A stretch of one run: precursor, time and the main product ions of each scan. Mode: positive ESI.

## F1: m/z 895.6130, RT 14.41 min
m/z (Th);norm. int.
157.100;4
183.213;4
298.738;4
325.262;7
371.791;7
414.817;5
417.237;4
439.289;5
558.030;6
598.001;4
626.369;4
644.363;4
685.985;4
695.605;7
698.488;4
711.522;4
741.463;5
860.620;5
873.270;4
895.611;100

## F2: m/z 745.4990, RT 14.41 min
m/z (Th);norm. int.
100.111;7
379.206;3
425.291;3
453.904;3
527.382;5
543.432;9
576.348;6
604.971;4
614.385;5
652.148;11
664.274;3
671.267;5
677.461;6
695.217;4
703.467;3
729.537;3
738.490;3
741.062;3
745.509;100

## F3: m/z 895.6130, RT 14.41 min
m/z (Th);norm. int.
197.122;5
372.101;5
435.332;6
530.482;4
556.427;5
641.474;4
667.424;6
672.590;4
695.502;4
726.754;4
730.042;4
853.547;6
895.621;100

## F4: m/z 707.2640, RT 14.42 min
m/z (Th);norm. int.
149.132;63
173.159;47
229.143;100
234.185;55
249.221;68
259.167;47
425.147;70
451.023;50
490.332;77
495.275;50
507.205;68
517.217;50
524.286;68
530.378;45
607.373;92
607.399;53
647.469;65
662.435;55
663.463;50
663.494;63
666.914;47
680.448;70
690.502;45

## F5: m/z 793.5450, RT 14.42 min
m/z (Th);norm. int.
100.111;6
156.101;4
201.085;6
416.255;4
445.281;3
518.149;4
565.465;5
566.440;4
639.430;3
653.758;4
699.148;10
766.175;17
778.893;4
793.545;100

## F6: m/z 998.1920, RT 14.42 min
m/z (Th);norm. int.
341.025;4
356.077;4
553.224;8
717.138;6
752.871;5
759.490;4
805.123;9
879.650;8
907.606;12
962.731;4
964.822;4
998.196;100

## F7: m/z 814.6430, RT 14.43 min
m/z (Th);norm. int.
152.086;67
183.110;67
428.214;90
437.320;83
472.047;100
476.078;60
548.473;100
582.355;70
633.571;70
648.345;90
711.675;70
721.473;97
756.672;87
774.432;90
810.035;67

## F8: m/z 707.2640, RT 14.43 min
m/z (Th);norm. int.
115.118;25
257.227;100
265.259;30
320.195;23
437.307;31
449.307;40
479.281;27
503.323;25
517.693;36
551.334;27
580.228;42
607.384;31
663.449;78
663.467;39
664.454;48
667.007;23
707.255;25

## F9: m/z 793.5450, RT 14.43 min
m/z (Th);norm. int.
115.075;4
122.102;6
149.131;5
213.114;6
225.174;7
243.098;5
260.028;10
261.145;7
390.255;8
438.271;5
483.182;5
495.272;26
537.494;5
547.465;5
555.361;8
564.400;23
589.733;23
596.301;25
730.540;5
741.220;5
783.878;6
793.552;100

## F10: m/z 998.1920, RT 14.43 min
m/z (Th);norm. int.
429.087;6
586.169;7
698.969;4
737.495;4
833.576;7
837.656;6
921.730;9
958.948;4
964.707;4
980.713;4
998.188;100

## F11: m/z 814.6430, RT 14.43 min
m/z (Th);norm. int.
101.118;66
170.196;39
413.267;36
479.309;32
493.294;34
498.493;32
529.369;100
560.374;38
574.112;46
647.352;36
729.452;34
733.007;43
769.526;75
796.670;39

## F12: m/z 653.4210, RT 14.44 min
m/z (Th);norm. int.
265.119;40
269.002;67
327.091;37
406.119;37
447.283;38
504.895;35
533.356;35
534.364;35
544.446;57
550.214;32
608.398;48
618.488;52
635.535;100

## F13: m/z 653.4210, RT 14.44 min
m/z (Th);norm. int.
80.951;12
95.091;14
207.071;7
533.373;9
553.349;25
569.373;8
608.371;6
614.414;12
653.428;100

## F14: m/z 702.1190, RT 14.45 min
m/z (Th);norm. int.
133.081;28
177.114;31
222.144;42
223.152;39
245.153;33
287.119;30
323.110;33
327.263;34
362.281;52
389.267;55
392.086;33
397.261;36
425.305;31
500.302;52
515.358;39
521.973;30
529.462;28
539.840;33
590.381;30
649.496;33
663.457;36
664.406;50
673.470;34
675.452;100
679.238;30
697.864;41

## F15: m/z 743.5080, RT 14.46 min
m/z (Th);norm. int.
157.106;65
246.142;82
357.068;47
489.281;54
525.848;38
555.359;44
570.428;35
585.361;36
605.442;38
646.211;33
698.500;47
699.484;51
699.957;33
710.749;44
715.464;40
743.500;100

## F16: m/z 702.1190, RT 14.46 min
m/z (Th);norm. int.
177.117;14
251.142;10
268.934;7
394.290;10
456.370;7
495.215;7
545.346;8
549.358;7
549.996;10
550.527;9
567.300;12
586.371;13
611.354;12
617.379;12
617.602;9
620.976;10
621.410;8
623.432;8
667.467;10
678.848;10
699.992;10
702.119;100

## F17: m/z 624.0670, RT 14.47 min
m/z (Th);norm. int.
116.105;43
133.100;100
217.104;44
218.030;61
235.052;33
495.321;37
562.476;37
571.367;39
576.851;37
584.350;37
608.398;37
612.384;33

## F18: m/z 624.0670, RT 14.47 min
m/z (Th);norm. int.
301.077;10
346.992;9
371.302;12
382.163;8
394.253;12
507.857;12
510.469;16
595.597;14
612.904;8
624.071;100

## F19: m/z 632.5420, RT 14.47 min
m/z (Th);norm. int.
59.053;59
171.098;62
175.957;88
261.063;88
267.092;62
289.158;84
321.236;62
369.316;100
379.132;69
434.002;75
461.243;75
478.394;66
572.605;78
586.319;69
592.450;59

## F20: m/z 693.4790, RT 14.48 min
m/z (Th);norm. int.
115.105;26
160.848;29
172.087;32
174.162;50
175.128;75
175.142;32
243.945;25
285.068;25
291.205;27
326.316;25
327.248;51
426.175;25
443.276;67
471.360;39
523.933;32
527.395;100
549.367;87
549.397;41
550.363;31
550.380;62
554.429;41
559.243;22
566.001;25
631.439;27
648.455;26
651.203;64
659.479;25
675.555;39

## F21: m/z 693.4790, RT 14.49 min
m/z (Th);norm. int.
100.111;1
117.092;2
139.918;1
143.122;1
231.198;1
233.165;1
327.245;2
329.264;1
333.175;1
367.285;3
425.303;1
433.324;1
451.269;1
467.407;1
469.042;1
482.389;5
496.435;2
525.025;4
527.392;1
549.363;3
549.387;3
551.403;2
556.452;1
577.511;1
635.049;1
651.397;1
678.076;1
693.489;100

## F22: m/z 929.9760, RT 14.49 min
m/z (Th);norm. int.
115.077;5
350.213;7
476.343;9
596.386;8
618.256;8
684.801;5
687.892;5
737.774;7
763.516;6
845.116;5
845.875;8
888.621;7
926.600;5
929.978;100

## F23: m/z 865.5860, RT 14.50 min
m/z (Th);norm. int.
153.092;65
173.118;77
186.121;42
270.774;50
302.196;42
475.803;48
527.241;44
624.389;52
647.564;58
656.010;46
665.436;42
678.437;69
701.679;100
702.779;40
821.093;38
821.582;38
824.994;46
829.706;62

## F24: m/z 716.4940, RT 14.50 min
m/z (Th);norm. int.
177.113;22
498.324;28
503.292;23
509.369;30
513.086;24
590.968;100
617.378;26
630.472;55
670.308;27
672.545;22
676.939;22
688.146;37
698.461;22
716.495;84

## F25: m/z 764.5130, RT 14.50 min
m/z (Th);norm. int.
164.120;14
207.107;11
244.062;13
248.209;14
253.284;11
370.376;18
380.219;13
518.816;11
576.508;13
592.363;13
604.803;10
641.480;10
679.365;10
701.452;13
719.513;11
761.846;11
762.531;13
764.523;100

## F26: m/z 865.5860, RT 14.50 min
m/z (Th);norm. int.
236.164;100
307.189;39
313.274;25
317.219;77
431.062;21
472.480;29
525.841;22
550.380;22
563.376;27
569.466;21
603.459;25
610.472;19
628.041;32
646.216;20
650.421;22
663.176;19
682.012;19
691.531;24
784.985;21
785.999;20

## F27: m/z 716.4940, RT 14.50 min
m/z (Th);norm. int.
221.080;37
255.947;27
417.016;22
483.819;28
530.184;22
598.868;100
649.445;23
670.821;36
676.497;25
680.613;36

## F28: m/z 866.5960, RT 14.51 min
m/z (Th);norm. int.
115.083;33
175.134;18
211.224;12
274.991;14
357.037;14
370.171;20
400.259;27
405.249;16
438.882;13
603.489;19
606.426;11
609.323;17
681.461;17
691.452;48
699.308;18
728.693;12
739.727;12
746.301;14
775.264;18
820.504;12
854.277;11
866.606;100

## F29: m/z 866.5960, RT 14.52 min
m/z (Th);norm. int.
350.749;6
379.023;4
593.121;3
769.642;5
821.458;3
830.616;3
846.566;2
851.926;3
859.364;2
862.834;3
866.594;100

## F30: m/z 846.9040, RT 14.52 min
m/z (Th);norm. int.
158.962;19
281.063;31
295.106;41
297.103;17
357.093;25
370.117;17
461.135;15
529.838;15
545.367;17
718.821;22
730.493;76
735.758;21
740.299;23
774.624;28
801.017;25
819.584;27
831.822;42
835.816;17
844.198;16
846.905;100

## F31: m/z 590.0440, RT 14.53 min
m/z (Th);norm. int.
115.081;21
229.167;23
327.140;100
335.131;42
345.064;28
386.924;21
420.189;29
475.697;38
487.953;23
491.878;23
529.752;22
538.685;30
543.391;23
546.453;40
557.082;24
582.458;23

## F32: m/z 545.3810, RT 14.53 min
m/z (Th);norm. int.
121.102;88
161.125;92
263.231;73
279.164;69
330.181;100
369.158;73
377.211;77
378.978;85
487.383;96
528.474;69

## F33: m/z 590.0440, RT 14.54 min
m/z (Th);norm. int.
95.084;66
249.183;66
348.419;57
389.201;60
427.872;71
449.315;86
516.286;60
519.856;83
528.571;100
544.376;51
574.882;69

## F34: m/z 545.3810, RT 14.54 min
m/z (Th);norm. int.
107.972;65
304.248;58
343.191;61
429.247;100
499.171;65

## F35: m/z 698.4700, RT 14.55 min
m/z (Th);norm. int.
108.085;6
117.092;5
122.029;6
239.126;8
265.104;5
283.165;7
293.143;21
293.705;6
309.192;5
387.242;7
426.296;11
433.229;5
469.271;6
493.657;9
498.053;8
505.335;5
536.016;5
617.600;8
631.444;7
671.778;6
677.958;21
696.725;6
698.469;100

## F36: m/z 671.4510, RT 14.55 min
m/z (Th);norm. int.
117.094;29
131.074;50
179.112;21
247.163;21
249.163;29
279.226;24
287.118;25
312.231;27
315.172;21
345.223;26
387.203;21
394.259;21
399.278;25
431.787;24
439.289;23
446.782;51
459.274;21
466.932;23
486.293;35
527.400;23
533.370;100
540.361;21
580.482;30
589.942;55
612.434;24
630.389;48
631.367;21

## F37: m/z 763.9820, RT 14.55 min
m/z (Th);norm. int.
186.127;100
243.156;24
253.074;21
266.176;20
284.322;25
341.277;20
411.252;27
451.822;46
478.306;20
481.128;21
552.219;33
584.354;29
621.490;33
664.928;21
700.492;21
708.131;26
724.513;20
746.620;20

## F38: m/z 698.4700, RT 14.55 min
m/z (Th);norm. int.
107.966;68
175.132;71
186.120;68
219.133;65
309.196;68
331.220;53
348.232;59
395.056;71
415.205;53
471.565;53
495.431;53
503.266;71
509.382;62
516.442;53
525.352;53
554.364;97
621.406;53
624.757;100
646.750;59
680.474;53

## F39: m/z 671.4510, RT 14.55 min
m/z (Th);norm. int.
67.059;85
139.922;67
199.005;58
315.189;79
366.239;58
371.130;67
372.237;70
374.226;58
386.755;61
398.332;73
408.257;64
431.284;61
468.321;58
554.870;58
559.335;64
564.957;55
567.558;58
571.895;100
574.345;85
609.320;61
637.538;55
668.322;55

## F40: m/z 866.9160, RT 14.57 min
m/z (Th);norm. int.
148.955;42
395.940;37
529.091;36
555.379;52
577.426;18
584.453;27
591.409;53
662.954;22
687.795;53
697.359;36
720.475;26
776.497;25
808.956;18
858.005;20
866.907;100

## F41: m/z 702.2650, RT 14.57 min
m/z (Th);norm. int.
193.136;49
281.054;44
416.292;56
424.270;29
425.274;26
490.453;28
503.318;100
533.086;65
550.707;34
570.366;44
658.547;32

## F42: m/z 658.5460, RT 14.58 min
m/z (Th);norm. int.
107.968;76
116.068;57
133.077;45
133.092;45
177.117;57
215.143;90
244.165;69
265.171;48
266.194;45
268.869;43
372.282;62
376.319;95
387.835;48
433.297;57
459.284;81
460.279;100
571.442;67
573.952;50
576.952;69
613.334;52
618.495;43
640.608;52
656.386;43

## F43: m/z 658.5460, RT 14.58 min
m/z (Th);norm. int.
93.069;74
131.066;77
207.075;100
219.056;46
341.063;46
347.159;51
376.322;46
425.112;87
438.277;92
442.902;54
459.295;51
531.365;51
599.553;49
647.224;54
658.537;59

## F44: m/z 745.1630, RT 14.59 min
m/z (Th);norm. int.
194.997;12
273.696;41
303.249;22
361.211;14
367.332;14
395.145;11
395.345;12
489.353;12
545.376;11
549.378;12
573.378;12
644.946;11
664.892;12
717.445;11
745.173;100

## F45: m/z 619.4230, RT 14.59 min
m/z (Th);norm. int.
53.044;63
112.092;85
112.115;37
117.097;73
123.124;50
190.068;37
195.069;35
263.099;52
294.207;52
295.934;35
353.252;52
353.355;37
516.962;65
562.826;69
591.099;85
602.518;50
605.421;100
607.769;35

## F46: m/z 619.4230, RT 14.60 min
m/z (Th);norm. int.
117.089;93
279.054;68
327.309;71
518.448;100
559.272;82

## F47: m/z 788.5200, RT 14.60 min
m/z (Th);norm. int.
136.080;100
171.106;95
186.125;71
215.147;47
237.124;53
305.098;53
337.948;58
392.078;68
632.399;61
662.020;53
775.240;66
783.519;84
788.529;53

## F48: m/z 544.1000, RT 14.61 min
m/z (Th);norm. int.
375.108;30
446.138;100
463.187;30
504.280;30
526.253;45

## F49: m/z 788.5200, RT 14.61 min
m/z (Th);norm. int.
155.183;29
157.105;33
171.117;43
215.051;29
224.993;41
268.862;32
307.123;44
312.261;43
391.241;48
448.283;51
505.367;33
513.474;41
533.317;29
555.595;38
560.376;32
599.604;44
620.483;79
621.403;44
641.432;29
710.299;100
727.635;33
788.525;30

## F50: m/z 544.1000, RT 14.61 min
m/z (Th);norm. int.
123.935;47
147.121;87
151.099;82
289.934;74
359.019;100
414.107;61
509.440;74
509.521;50
517.293;53
542.217;47

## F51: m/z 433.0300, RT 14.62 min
m/z (Th);norm. int.
73.046;9
73.052;42
118.978;11
245.033;6
326.919;7
326.938;6
326.971;100
326.988;13
327.952;6
327.964;23
328.964;23
328.987;6
329.186;6
329.972;10
330.163;6
343.003;5
347.210;8
349.201;6
389.261;23
393.229;6
400.978;6
415.011;5
415.031;28
415.048;34
416.031;10
418.027;6

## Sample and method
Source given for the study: cover crops
Preparation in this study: Root exudates analyzed by UPLC coupled to Xevo G2-XS Q-TOF mass spectrometer in fast DDA mode.
Material: root exudate
Study: CoverCrop RootExudates LCMS/MS DDA
